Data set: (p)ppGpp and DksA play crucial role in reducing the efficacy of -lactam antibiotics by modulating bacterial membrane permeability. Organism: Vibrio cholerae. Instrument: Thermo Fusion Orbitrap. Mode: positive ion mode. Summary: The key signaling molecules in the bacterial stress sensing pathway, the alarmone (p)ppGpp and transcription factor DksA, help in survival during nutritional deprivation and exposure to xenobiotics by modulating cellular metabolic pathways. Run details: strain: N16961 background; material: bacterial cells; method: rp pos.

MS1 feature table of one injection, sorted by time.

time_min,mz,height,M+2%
8.23,251.185,3.6e4,-
8.23,564.821,1.0e4,-
8.23,629.387,9.6e3,-
8.23,115.112,5.0e3,-
8.26,180.159,3.3e4,-
8.26,247.085,2.9e4,-
8.26,167.106,2.7e4,-
8.26,229.051,2.5e4,-
8.26,273.167,2.5e4,-
8.26,205.047,1.7e4,-
8.26,207.069,1.3e4,-
8.26,116.017,6.3e3,-
8.26,213.112,6.3e3,-
8.26,229.143,5.8e3,-
8.26,257.136,5.8e3,-
8.26,108.081,5.7e3,-
8.26,195.123,4.9e3,-
8.29,125.096,4.3e4,-
8.29,586.834,1.8e4,-
8.29,189.089,1.5e4,-
8.29,199.133,1.0e4,-
8.29,113.019,8.2e3,-
8.29,212.053,7.9e3,-
8.29,250.201,7.6e3,-
8.29,137.060,7.0e3,-
8.32,223.094,4.3e4,-
8.32,608.848,1.6e4,-
8.32,107.086,1.6e4,-
8.32,611.325,1.0e4,-
8.32,185.081,9.9e3,-
8.32,201.112,9.2e3,-
8.32,335.110,9.1e3,-
8.32,219.099,8.7e3,-
8.32,479.144,7.4e3,-
8.35,217.143,3.0e4,-
8.35,290.269,2.6e4,-
8.35,189.112,2.1e4,-
8.35,203.128,1.7e4,-
8.35,171.102,1.4e4,-
8.35,267.122,7.5e3,-
